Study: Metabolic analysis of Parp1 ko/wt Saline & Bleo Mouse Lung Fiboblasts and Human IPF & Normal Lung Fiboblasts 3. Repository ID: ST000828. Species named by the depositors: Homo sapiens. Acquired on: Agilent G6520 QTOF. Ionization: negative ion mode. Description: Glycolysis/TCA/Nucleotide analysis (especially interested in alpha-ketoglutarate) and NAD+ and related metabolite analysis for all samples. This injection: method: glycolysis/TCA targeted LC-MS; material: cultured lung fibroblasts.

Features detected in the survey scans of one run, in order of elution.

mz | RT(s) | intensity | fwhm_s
143.105 | 1655 | 9.2e2 | 18
234.921 | 1655 | 8.5e2 | 49
288.907 | 1656 | 1.4e3 | 53
325.017 | 1656 | 9.6e2 | 27
223.020 | 1656 | 6.7e2 | 20
271.156 | 1657 | 9.2e2 | 90
155.945 | 1657 | 8.3e2 | 39
274.049 | 1657 | 7.9e2 | 10
177.039 | 1657 | 7.3e2 | 24
192.957 | 1657 | 5.9e2 | 7
299.002 | 1659 | 8.7e2 | 24
219.846 | 1659 | 7.0e2 | 28
194.908 | 1660 | 8.5e2 | 8
209.936 | 1660 | 7.3e2 | 9
250.977 | 1660 | 6.0e2 | 8
192.066 | 1661 | 6.3e2 | 31
305.021 | 1662 | 8.3e2 | 17
136.891 | 1662 | 7.8e2 | 18
112.984 | 1662 | 7.1e2 | 6
788.541 | 1662 | 6.1e2 | 74
725.525 | 1662 | 5.9e2 | 38
309.173 | 1662 | 5.9e2 | 40
470.255 | 1663 | 7.6e2 | 10
433.296 | 1663 | 6.6e2 | 15
195.031 | 1664 | 6.1e2 | 24
345.084 | 1665 | 6.9e2 | 13
423.093 | 1665 | 6.4e2 | 38
336.896 | 1666 | 7.0e2 | 43
183.004 | 1666 | 5.8e2 | 11
299.007 | 1667 | 8.3e2 | 8
250.982 | 1667 | 6.4e2 | 4
208.070 | 1668 | 1.3e3 | 45
121.032 | 1668 | 1.1e3 | 25
351.220 | 1669 | 7.9e2 | 20
248.043 | 1670 | 1.1e3 | 56
885.547 | 1670 | 7.0e2 | 38
136.888 | 1670 | 5.8e2 | 9
263.050 | 1673 | 8.8e2 | 13
151.055 | 1673 | 6.0e2 | 6
263.054 | 1674 | 9.8e2 | 15
174.984 | 1674 | 7.5e2 | 11
325.184 | 1675 | 8.3e2 | 11
380.992 | 1676 | 6.3e2 | 6
192.958 | 1676 | 6.2e2 | 20
255.820 | 1677 | 9.0e2 | 9
330.914 | 1677 | 8.5e2 | 8
792.554 | 1677 | 5.7e2 | 26
199.168 | 1679 | 1.1e3 | 24
281.248 | 1681 | 1.1e3 | 37
223.020 | 1681 | 6.9e2 | 11
227.200 | 1682 | 1.5e3 | 72
725.510 | 1682 | 6.3e2 | 11
325.017 | 1683 | 1.0e3 | 29
209.067 | 1683 | 6.2e2 | 9
265.146 | 1684 | 8.8e2 | 18
156.944 | 1684 | 5.9e2 | 15
280.977 | 1684 | 5.8e2 | 16
171.137 | 1685 | 1.2e3 | 58
807.983 | 1685 | 1.1e3 | 9
265.148 | 1685 | 8.6e2 | 69
339.030 | 1685 | 6.8e2 | 21
143.107 | 1687 | 1.3e3 | 27
284.266 | 1687 | 1.1e3 | 75
177.041 | 1687 | 8.6e2 | 9
345.088 | 1687 | 7.6e2 | 22
152.935 | 1687 | 6.4e2 | 64
285.101 | 1689 | 1.6e3 | 8
116.970 | 1689 | 9.6e2 | 16
171.101 | 1689 | 8.2e2 | 25
288.909 | 1690 | 1.1e3 | 10
274.052 | 1690 | 9.6e2 | 57
325.184 | 1690 | 7.8e2 | 12
234.924 | 1690 | 6.7e2 | 11
766.532 | 1690 | 6.0e2 | 86
299.004 | 1691 | 8.8e2 | 13
257.818 | 1691 | 6.0e2 | 25
983.998 | 1692 | 1.4e3 | 14
208.073 | 1692 | 1.3e3 | 17
257.925 | 1692 | 5.8e2 | 15
174.055 | 1692 | 5.7e2 | 15
174.990 | 1693 | 8.3e2 | 13
794.545 | 1693 | 5.9e2 | 53
130.087 | 1694 | 8.1e2 | 109
255.822 | 1695 | 6.7e2 | 11
292.889 | 1695 | 6.6e2 | 49
177.037 | 1695 | 6.0e2 | 8
312.171 | 1696 | 8.8e2 | 54
305.021 | 1697 | 9.4e2 | 14
263.049 | 1697 | 8.6e2 | 11
234.920 | 1697 | 6.7e2 | 11
603.957 | 1697 | 6.0e2 | 48
423.090 | 1698 | 8.1e2 | 24
723.485 | 1698 | 6.8e2 | 9
309.171 | 1699 | 8.2e2 | 24
269.245 | 1699 | 6.8e2 | 32
174.987 | 1701 | 8.8e2 | 6
150.935 | 1702 | 5.8e2 | 31
199.170 | 1703 | 7.8e2 | 15
994.036 | 1703 | 6.1e2 | 17
171.103 | 1704 | 9.1e2 | 18
